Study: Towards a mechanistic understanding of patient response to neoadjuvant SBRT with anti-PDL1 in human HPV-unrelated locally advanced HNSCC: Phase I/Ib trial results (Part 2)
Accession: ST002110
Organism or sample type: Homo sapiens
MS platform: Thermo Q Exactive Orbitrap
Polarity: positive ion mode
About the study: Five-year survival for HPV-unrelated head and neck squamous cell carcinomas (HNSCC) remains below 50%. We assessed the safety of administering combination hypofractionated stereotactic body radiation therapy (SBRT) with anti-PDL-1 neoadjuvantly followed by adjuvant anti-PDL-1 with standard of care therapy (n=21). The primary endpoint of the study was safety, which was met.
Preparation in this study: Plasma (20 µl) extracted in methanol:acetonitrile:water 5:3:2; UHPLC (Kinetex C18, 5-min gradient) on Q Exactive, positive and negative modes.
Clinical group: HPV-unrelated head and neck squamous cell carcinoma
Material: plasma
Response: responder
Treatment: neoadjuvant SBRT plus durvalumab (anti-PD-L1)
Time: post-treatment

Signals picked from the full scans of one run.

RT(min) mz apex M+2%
2.99 571.358 1.7e3 -
3.00 110.522 1.8e3 -
3.01 188.979 2.4e3 -
3.02 228.196 2.9e4 -
3.02 244.190 1.9e4 -
3.02 226.180 1.5e4 -
3.02 173.132 3.1e3 -
3.02 539.430 2.3e3 -
3.02 130.050 1.8e3 -
3.02 137.107 1.7e3 -
3.02 135.117 1.7e3 -
3.03 469.388 1.6e4 -
3.03 491.370 5.1e3 -
3.03 779.539 3.0e3 -
3.03 98.919 2.0e3 -
3.03 151.097 1.6e3 -
3.03 140.082 3.9e4 -
3.03 563.428 8.8e3 -
3.03 172.169 1.8e3 -
3.03 125.107 1.6e3 -
3.04 104.107 1.9e4 -
3.04 468.420 3.0e3 -
3.04 103.075 2.4e3 -
3.04 343.286 2.3e3 -
3.04 809.084 2.2e3 -
3.04 252.195 2.1e3 -
3.04 819.571 2.1e3 -
3.04 106.950 2.0e3 -
3.04 766.536 1.7e3 -
3.05 524.370 2.0e5 6
3.05 103.955 1.2e5 -
3.05 80.948 1.0e5 -
3.05 808.583 7.0e4 -
3.05 105.953 5.5e4 -
3.05 121.974 4.3e4 -
3.05 82.945 3.5e4 -
3.05 725.556 2.1e4 -
3.05 702.562 1.8e4 -
3.05 123.971 1.7e4 -
3.05 84.057 1.4e4 -
3.05 132.003 1.1e4 -
3.05 136.112 8.9e3 -
3.05 540.447 8.5e3 -
3.05 794.566 8.0e3 -
3.05 723.540 8.0e3 -
3.05 96.922 6.8e3 -
3.05 138.906 6.2e3 -
3.05 838.510 6.2e3 -
3.05 831.570 5.9e3 -
3.05 769.558 5.7e3 -
3.05 604.311 5.4e3 -
3.05 790.571 5.0e3 -
3.05 730.538 4.9e3 -
3.05 213.983 4.8e3 -
3.05 140.903 4.4e3 -
3.05 797.622 4.4e3 -
3.05 179.933 4.3e3 -
3.05 102.068 4.2e3 -
3.05 158.964 3.9e3 -
3.05 774.598 3.7e3 -
3.05 751.572 3.2e3 -
3.05 743.576 3.2e3 -
3.05 196.865 2.5e3 -
3.05 771.570 2.3e3 -
3.05 148.112 2.3e3 -
3.05 70.048 2.0e3 -
3.05 733.612 1.9e3 -
3.05 198.862 1.8e3 -
3.05 375.214 1.7e3 -
3.05 116.071 1.6e3 -
3.06 546.352 6.1e4 4
3.06 756.553 1.8e4 -
3.06 236.998 1.1e4 -
3.06 732.553 7.5e3 -
3.06 334.310 6.9e3 -
3.06 562.326 3.3e3 -
3.06 783.068 3.0e3 -
3.06 863.514 2.0e3 -
3.06 171.943 1.9e3 -
3.06 252.174 1.9e3 -
3.06 172.103 1.6e3 -
3.07 140.082 5.4e4 -
3.07 112.018 1.6e4 -
3.07 496.420 7.9e3 -
3.07 372.347 5.1e3 -
3.07 501.376 4.2e3 -
3.07 143.981 3.7e3 -
3.07 767.574 3.6e3 -
3.07 818.602 2.7e3 -
3.07 752.521 2.5e3 -
3.07 797.528 2.3e3 -
3.07 550.627 2.3e3 -
3.07 164.143 1.9e3 -
3.07 425.359 1.9e3 -
3.08 80.948 8.8e4 -
3.08 105.953 5.2e4 -
3.08 457.350 6.7e3 -
3.08 452.394 6.3e3 -
3.08 770.565 3.7e3 -
3.08 203.934 3.6e3 -
3.08 103.095 3.5e3 -
3.08 782.060 2.7e3 -
3.08 774.541 2.5e3 -
3.08 148.935 2.3e3 -
3.08 133.063 1.8e3 -
3.08 148.987 1.6e3 -
3.08 408.368 7.6e3 -
3.08 413.323 7.1e3 -
3.08 128.107 4.6e3 -
3.08 527.379 2.3e3 -
3.08 750.543 2.3e3 -
3.08 865.527 1.9e3 -
3.08 765.556 1.6e3 -
3.10 81.045 9.4e4 -
3.10 140.082 7.9e4 -
3.10 99.055 3.2e4 -
3.10 179.093 2.5e4 -
3.10 98.071 1.6e4 -
3.10 136.087 1.5e4 -
3.10 152.082 8.9e3 -
3.10 120.055 8.8e3 -
3.10 137.082 6.8e3 -
3.10 369.297 6.7e3 -
3.10 364.342 3.9e3 -
3.10 256.263 3.5e3 -
3.11 71.060 1.2e4 -
3.11 72.044 5.3e3 -
3.11 469.388 4.0e3 -
3.11 395.220 3.5e3 -
3.11 212.201 3.2e3 -
3.11 123.055 3.2e3 -
3.11 132.102 3.1e3 -
3.11 112.519 3.1e3 -
3.11 384.347 2.9e3 -
3.11 135.117 2.5e3 -
3.11 126.066 2.4e3 -
3.11 491.370 1.7e3 -
3.11 443.334 1.6e3 -
3.11 354.373 1.6e3 -
3.12 299.258 2.8e3 -
3.13 91.006 1.6e3 -
3.14 98.071 1.4e4 -
3.14 125.084 2.9e3 -
3.14 328.321 4.9e3 -
3.14 111.055 2.1e3 -
3.16 136.022 2.7e4 -
3.16 830.566 1.6e4 -
3.16 796.525 1.0e4 -
3.16 283.263 1.0e4 -
3.16 778.535 7.2e3 -
3.16 380.209 6.4e3 -
3.16 790.572 5.7e3 -
3.16 816.587 5.6e3 -
3.16 282.279 5.1e3 -
3.16 558.295 4.2e3 -
3.16 754.535 3.9e3 -
3.16 184.112 2.4e3 -
3.16 151.123 2.3e3 -
3.16 252.195 1.8e3 -
3.16 340.348 1.6e3 -
3.17 226.035 2.4e3 -
3.18 89.115 2.2e3 -
3.18 110.521 1.8e3 -
3.19 81.045 8.7e4 -
3.19 100.063 2.0e4 -
3.19 102.055 3.8e3 -
3.19 229.199 1.8e3 -
3.19 482.405 1.8e3 -
3.20 140.082 5.2e4 -
3.20 99.055 2.8e4 -
3.20 179.093 2.0e4 -
3.20 98.071 1.4e4 -
3.20 85.040 1.4e4 -
3.20 71.060 1.2e4 -
3.20 362.305 9.3e3 -
3.20 139.915 7.6e3 -
3.20 100.039 5.7e3 -
3.20 132.035 4.9e3 -
3.20 123.941 3.8e3 -
3.20 600.280 3.6e3 -
3.20 184.133 2.0e3 -
3.20 79.042 1.8e3 -
3.21 103.955 1.2e5 -
3.21 520.339 7.7e4 6
3.21 542.321 3.8e4 -
3.21 215.983 1.0e4 -
3.21 310.310 7.3e3 -
3.21 216.981 5.6e3 -
3.21 226.216 2.6e3 -
3.21 112.021 2.0e3 -
3.21 753.558 2.5e3 -
3.21 164.998 2.1e3 -
3.22 793.558 3.3e3 -
3.22 213.142 1.7e3 -
3.23 836.669 2.2e3 -
3.23 438.378 1.7e3 -
3.23 727.567 1.7e3 -
3.23 784.077 1.7e3 -
3.24 148.987 2.1e3 -
3.25 796.075 2.6e3 -
3.25 792.587 2.4e3 -
3.25 98.961 1.7e3 -
3.25 214.253 1.6e3 -
3.25 751.573 1.6e3 -
3.26 138.906 1.2e4 -
3.26 137.082 8.9e3 -
3.26 838.509 5.1e3 -
3.26 174.090 3.7e3 -
3.26 191.093 2.7e3 -
3.26 226.159 2.0e3 -
3.26 140.082 7.8e4 -
3.26 179.093 3.2e4 -
3.26 122.071 2.7e4 -
3.26 136.087 2.5e4 -
3.26 161.082 2.1e4 -
3.26 152.082 1.1e4 -
3.26 134.071 1.0e4 -
3.26 175.098 8.2e3 -
3.26 148.087 8.0e3 -
3.26 160.074 8.0e3 -
3.26 107.967 7.6e3 -
3.26 218.103 6.6e3 -
3.26 150.103 4.3e3 -
3.26 130.533 4.2e3 -
3.26 138.102 4.1e3 -
3.26 202.109 3.7e3 -
3.26 181.930 3.6e3 -
3.26 173.082 3.4e3 -
3.26 214.109 2.8e3 -
3.26 206.894 2.0e3 -
3.27 81.045 8.0e4 -
3.27 123.971 1.8e4 -
3.27 99.055 1.8e4 -
3.27 71.060 1.2e4 -
3.27 98.071 1.0e4 -
3.27 90.507 4.6e3 -
3.27 198.862 3.5e3 -
3.27 138.995 3.4e3 -
3.27 106.001 3.2e3 -
3.27 112.021 2.7e3 -
3.27 79.021 2.5e3 -
3.27 815.691 1.9e3 -
3.27 783.068 1.9e3 -
3.28 336.326 2.4e3 -
3.28 174.953 1.7e3 -
3.30 538.482 1.9e3 -
3.31 81.045 1.5e5 -
3.31 140.082 1.0e5 -
3.31 113.071 9.3e4 -
3.31 99.055 6.0e4 -
3.31 100.063 5.0e4 -
3.31 85.040 3.5e4 -
3.31 163.098 3.5e4 -
3.31 95.060 3.5e4 -
3.31 98.071 3.2e4 -
3.31 138.066 2.2e4 -
3.31 124.050 1.8e4 -
3.31 68.050 1.1e4 -
3.31 108.056 9.8e3 -
3.31 107.060 6.5e3 -
3.31 94.052 4.9e3 -
3.31 167.093 4.8e3 -
3.31 153.090 4.4e3 -
3.31 133.063 3.4e3 -
3.31 111.055 3.1e3 -
3.32 554.462 6.5e3 -
3.32 563.428 4.7e3 -
3.32 123.055 4.2e3 -
3.32 219.976 2.9e3 -
3.32 755.539 1.8e3 -
3.32 766.536 1.8e3 -
3.32 201.073 1.6e3 -
3.33 132.003 1.7e4 -
3.33 429.372 7.2e3 -
3.33 203.933 6.9e3 -
3.33 759.634 5.3e3 -
3.33 866.540 4.8e3 -
3.33 790.535 4.2e3 -
3.33 604.311 3.7e3 -
3.33 196.865 3.7e3 -
3.33 833.650 3.6e3 -
3.33 807.634 3.4e3 -
3.33 797.588 3.3e3 -
3.33 178.085 3.1e3 -
3.33 226.951 2.9e3 -
3.33 190.902 2.8e3 -
3.33 636.758 2.5e3 -
3.33 808.075 2.4e3 -
3.33 177.113 2.4e3 -
3.33 196.016 2.3e3 -
3.33 120.102 2.2e3 -
3.33 562.326 2.0e3 -
3.33 856.581 2.0e3 -
3.34 80.948 1.5e5 -
3.34 121.974 5.6e4 -
3.34 110.020 2.4e4 -
3.34 725.556 1.2e4 -
3.34 84.057 1.2e4 -
3.34 236.998 1.0e4 -
3.34 510.436 9.5e3 -
3.34 158.964 5.7e3 -
3.34 835.665 4.5e3 -
3.34 231.928 3.6e3 -
3.34 252.174 3.3e3 -
3.34 216.923 2.9e3 -
3.34 468.420 2.9e3 -
3.34 258.980 2.9e3 -
3.34 98.919 2.9e3 -
3.34 839.513 2.7e3 -
3.34 224.011 2.7e3 -
3.34 171.943 2.7e3 -
3.34 862.508 2.7e3 -
3.34 129.958 2.6e3 -
3.34 218.978 2.2e3 -
3.34 195.993 1.9e3 -
3.34 178.949 1.7e3 -
3.34 184.112 1.6e3 -
3.35 82.945 4.4e4 -
3.35 141.085 7.2e3 -
3.35 154.097 7.0e3 -
3.35 174.957 6.5e3 -
3.35 466.409 6.4e3 -
3.35 82.065 5.9e3 -
3.35 213.983 5.6e3 -
3.35 121.063 5.6e3 -
3.35 163.001 4.7e3 -
3.35 126.066 3.5e3 -
3.35 182.018 2.2e3 -
3.35 90.055 1.8e3 -
3.35 290.074 1.6e3 -
3.36 102.091 5.3e4 -
3.36 96.922 9.5e3 -
3.36 182.985 9.3e3 -
3.36 140.903 7.5e3 -
3.36 139.915 7.2e3 -
3.36 122.924 7.0e3 -
3.36 154.990 7.0e3 -
3.36 471.365 6.2e3 -
3.36 179.933 5.3e3 -
3.36 162.907 4.7e3 -
3.36 148.993 4.7e3 -
3.36 148.935 4.0e3 -
3.36 248.170 2.9e3 -
3.36 93.057 2.6e3 -
3.36 115.095 2.3e3 -
3.36 151.123 2.2e3 -
3.36 70.048 1.8e3 -
3.36 753.559 1.6e3 -
3.37 105.953 7.2e4 -
3.37 90.977 3.2e4 -
3.37 366.373 2.2e4 -
3.37 103.131 8.8e3 -
3.37 427.339 8.2e3 -
3.37 79.990 6.8e3 -
3.37 422.383 5.6e3 -
3.37 729.590 5.2e3 -
3.37 274.216 3.8e3 -
3.37 106.951 3.7e3 -
3.37 814.627 3.1e3 -
3.37 130.086 2.8e3 -
3.37 112.520 2.6e3 -
3.37 155.154 2.5e3 -
3.37 110.522 2.5e3 -
3.37 112.021 2.0e3 -
3.38 124.087 3.0e5 -
3.38 100.076 2.8e4 -
3.38 284.294 1.1e4 -
3.38 383.313 8.2e3 -
3.38 217.979 6.9e3 -
3.38 173.078 6.7e3 -
3.38 172.956 6.3e3 -
3.38 160.996 5.3e3 -
3.38 109.022 3.5e3 -
3.38 108.081 2.8e3 -
3.38 148.112 2.8e3 -
3.38 254.190 2.6e3 -
3.38 261.130 2.4e3 -
3.38 240.232 2.4e3 -
3.38 550.628 2.2e3 -
3.38 227.154 2.1e3 -
3.38 256.263 2.0e3 -
3.38 809.649 2.0e3 -
3.38 751.572 1.9e3 -
3.38 273.167 1.7e3 -
3.38 104.107 2.6e4 -
3.38 136.087 2.3e4 -
3.38 71.060 1.7e4 -
3.38 149.082 8.3e3 -
3.38 378.357 6.1e3 -
3.38 143.118 4.6e3 -
3.38 127.086 4.3e3 -
3.38 482.404 2.7e3 -
3.38 137.107 2.6e3 -
3.38 116.082 2.2e3 -
3.38 204.831 1.9e3 -
3.38 125.107 1.9e3 -
3.38 252.195 1.7e3 -
3.39 81.045 1.1e5 -
3.39 140.082 9.6e4 -
3.39 99.055 3.2e4 -
